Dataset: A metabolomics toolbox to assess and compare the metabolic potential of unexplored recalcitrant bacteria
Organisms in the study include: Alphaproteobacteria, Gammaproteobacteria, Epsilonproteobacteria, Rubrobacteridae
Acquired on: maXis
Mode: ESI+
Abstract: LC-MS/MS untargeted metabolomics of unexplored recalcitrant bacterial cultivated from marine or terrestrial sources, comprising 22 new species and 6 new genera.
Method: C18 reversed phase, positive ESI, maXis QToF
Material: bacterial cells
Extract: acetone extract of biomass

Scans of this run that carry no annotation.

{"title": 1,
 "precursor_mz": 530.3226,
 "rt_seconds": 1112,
 "ions": [[199.1326, 5], [227.2003, 3], [530.3224, 100]]}

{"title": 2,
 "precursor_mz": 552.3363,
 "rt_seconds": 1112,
 "ions": [[199.1319, 2], [227.1999, 4], [552.3362, 100]]}

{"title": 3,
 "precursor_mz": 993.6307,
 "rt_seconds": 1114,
 "ions": [[993.6301, 100]]}

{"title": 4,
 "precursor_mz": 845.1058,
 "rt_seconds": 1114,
 "ions": [[281.2462, 4], [845.1050, 100]]}

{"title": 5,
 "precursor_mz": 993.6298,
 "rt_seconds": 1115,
 "ions": [[993.6300, 100]]}

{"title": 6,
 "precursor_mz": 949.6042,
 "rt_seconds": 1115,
 "ions": [[949.6036, 100]]}

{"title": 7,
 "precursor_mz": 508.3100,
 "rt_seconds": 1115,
 "ions": [[199.1334, 3], [227.2003, 3], [508.3105, 100]]}

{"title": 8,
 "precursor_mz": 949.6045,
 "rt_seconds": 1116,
 "ions": [[949.6034, 100]]}

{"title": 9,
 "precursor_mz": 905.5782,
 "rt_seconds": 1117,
 "ions": [[90.9758, 2], [226.9503, 5], [905.5786, 100]]}

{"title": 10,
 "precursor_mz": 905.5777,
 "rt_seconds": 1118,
 "ions": [[226.9505, 3], [294.9375, 1], [547.3080, 1], [905.5773, 100]]}

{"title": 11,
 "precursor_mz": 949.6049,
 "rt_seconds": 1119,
 "ions": [[591.3302, 4], [791.4348, 3], [807.4350, 4], [949.6036, 100]]}

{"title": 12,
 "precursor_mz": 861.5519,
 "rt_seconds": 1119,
 "ions": [[861.5519, 100]]}

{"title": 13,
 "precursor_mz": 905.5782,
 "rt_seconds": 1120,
 "ions": [[90.9763, 1], [226.9505, 2], [547.3069, 1], [747.4124, 2], [763.4065, 1], [905.5771, 100]]}

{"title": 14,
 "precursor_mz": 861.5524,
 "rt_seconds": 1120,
 "ions": [[503.2836, 1], [861.5510, 100]]}

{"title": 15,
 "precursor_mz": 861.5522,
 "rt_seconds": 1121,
 "ions": [[703.3846, 1], [719.3758, 1], [861.5515, 100]]}

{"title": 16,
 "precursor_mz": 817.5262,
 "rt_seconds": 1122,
 "ions": [[198.9738, 4], [240.1003, 3], [577.5178, 2], [589.4783, 4], [817.5257, 100]]}

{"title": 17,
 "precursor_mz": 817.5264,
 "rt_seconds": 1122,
 "ions": [[182.0577, 3], [198.9732, 3], [240.0991, 2], [589.4778, 3], [817.5257, 100]]}

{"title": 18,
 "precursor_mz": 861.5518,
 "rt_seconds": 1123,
 "ions": [[861.5511, 100]]}

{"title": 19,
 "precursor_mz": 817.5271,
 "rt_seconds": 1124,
 "ions": [[182.0574, 2], [198.9745, 2], [577.5143, 2], [589.4786, 2], [590.4822, 1], [659.3599, 1], [817.5267, 100]]}

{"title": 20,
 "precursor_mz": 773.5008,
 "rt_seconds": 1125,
 "ions": [[69.0699, 3], [170.0575, 3], [195.0028, 22], [603.5333, 26], [604.5359, 10], [716.4861, 5], [771.5150, 5], [773.4996, 100]]}

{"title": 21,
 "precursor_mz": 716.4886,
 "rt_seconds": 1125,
 "ions": [[420.2137, 20], [421.2153, 4], [716.4844, 100]]}

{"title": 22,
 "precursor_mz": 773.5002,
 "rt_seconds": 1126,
 "ions": [[195.0025, 20], [265.2541, 3], [339.2878, 2], [603.5326, 22], [604.5349, 5], [716.4835, 3], [771.5131, 3], [773.4998, 100]]}

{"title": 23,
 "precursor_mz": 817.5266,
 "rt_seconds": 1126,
 "ions": [[182.0571, 3], [198.9745, 5], [240.0997, 2], [589.4792, 4], [817.5267, 100]]}

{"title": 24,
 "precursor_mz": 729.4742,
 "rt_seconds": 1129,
 "ions": [[86.0962, 12], [124.9999, 9], [184.0733, 100], [185.0765, 4], [729.4739, 62]]}

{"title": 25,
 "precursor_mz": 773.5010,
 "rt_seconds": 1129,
 "ions": [[95.0854, 3], [195.0024, 20], [265.2523, 2], [603.5330, 21], [604.5355, 9], [716.4839, 4], [773.4995, 100]]}

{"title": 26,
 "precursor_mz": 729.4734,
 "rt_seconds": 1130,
 "ions": [[86.0961, 14], [124.9997, 10], [184.0729, 97], [185.0766, 4], [729.4742, 100]]}

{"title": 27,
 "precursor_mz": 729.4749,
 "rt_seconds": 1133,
 "ions": [[86.0960, 15], [124.9993, 11], [184.0729, 100], [185.0756, 7], [729.4733, 80]]}

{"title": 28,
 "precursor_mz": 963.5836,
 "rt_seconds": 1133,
 "ions": [[257.1358, 15], [271.1501, 17], [457.2387, 10], [633.3422, 10], [705.3634, 16], [805.4514, 87], [806.4559, 35], [807.4600, 10], [821.4483, 100], [822.4504, 29], [823.4563, 13], [825.4379, 10]]}

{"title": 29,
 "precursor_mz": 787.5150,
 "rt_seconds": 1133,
 "ions": [[184.0735, 1], [507.2772, 1], [717.4868, 1], [787.5145, 100]]}

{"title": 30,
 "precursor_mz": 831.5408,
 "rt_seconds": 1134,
 "ions": [[551.3024, 1], [831.5407, 100]]}

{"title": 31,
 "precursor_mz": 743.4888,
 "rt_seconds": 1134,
 "ions": [[603.5314, 3], [604.5366, 2], [743.4888, 100]]}

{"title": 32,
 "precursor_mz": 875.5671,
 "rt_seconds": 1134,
 "ions": [[595.3276, 1], [875.5674, 100]]}

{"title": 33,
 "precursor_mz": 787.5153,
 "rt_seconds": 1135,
 "ions": [[507.2763, 1], [787.5149, 100]]}

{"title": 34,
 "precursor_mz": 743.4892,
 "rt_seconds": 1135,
 "ions": [[603.5333, 1], [743.4895, 100]]}

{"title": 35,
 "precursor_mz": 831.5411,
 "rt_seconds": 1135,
 "ions": [[551.3024, 1], [831.5424, 100]]}

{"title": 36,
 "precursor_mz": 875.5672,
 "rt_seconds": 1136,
 "ions": [[595.3282, 1], [875.5681, 100]]}

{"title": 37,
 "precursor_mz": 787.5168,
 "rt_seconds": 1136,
 "ions": [[507.2760, 1], [787.5154, 100]]}

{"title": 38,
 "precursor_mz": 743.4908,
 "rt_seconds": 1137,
 "ions": [[463.2503, 1], [603.5323, 1], [743.4895, 100]]}

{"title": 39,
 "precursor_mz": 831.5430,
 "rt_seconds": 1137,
 "ions": [[551.3022, 1], [623.3246, 1], [831.5417, 100]]}

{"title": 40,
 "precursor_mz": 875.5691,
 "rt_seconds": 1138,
 "ions": [[595.3267, 1], [667.3497, 1], [875.5673, 100]]}

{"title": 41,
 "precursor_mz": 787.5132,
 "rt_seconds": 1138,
 "ions": [[507.2753, 1], [787.5152, 100]]}

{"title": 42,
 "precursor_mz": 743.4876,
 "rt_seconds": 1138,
 "ions": [[463.2501, 1], [603.5328, 1], [604.5347, 1], [743.4893, 100]]}

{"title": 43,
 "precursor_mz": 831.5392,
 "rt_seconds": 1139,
 "ions": [[551.3029, 1], [831.5415, 100]]}

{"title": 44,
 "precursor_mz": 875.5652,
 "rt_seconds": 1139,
 "ions": [[595.3286, 1], [667.3493, 1], [875.5670, 100]]}

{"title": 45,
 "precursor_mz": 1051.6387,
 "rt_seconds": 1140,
 "ions": [[271.1520, 15], [501.2657, 10], [545.2905, 9], [721.3968, 15], [793.4172, 9], [893.5060, 91], [894.5096, 43], [895.5128, 12], [909.5013, 100], [910.5049, 51], [911.5101, 15], [919.5981, 15]]}

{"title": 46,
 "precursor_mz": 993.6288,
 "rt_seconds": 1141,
 "ions": [[993.6308, 100]]}

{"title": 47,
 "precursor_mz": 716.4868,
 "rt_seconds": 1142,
 "ions": [[420.2143, 20], [421.2192, 4], [716.4856, 100]]}

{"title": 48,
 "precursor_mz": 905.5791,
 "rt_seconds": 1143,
 "ions": [[905.5793, 100]]}

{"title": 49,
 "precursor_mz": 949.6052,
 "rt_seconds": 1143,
 "ions": [[949.6058, 100]]}

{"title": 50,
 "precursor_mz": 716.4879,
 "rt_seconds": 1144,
 "ions": [[420.2157, 22], [421.2174, 5], [577.3204, 3], [716.4857, 100]]}

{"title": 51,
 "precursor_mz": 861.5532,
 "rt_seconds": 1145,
 "ions": [[861.5530, 100]]}
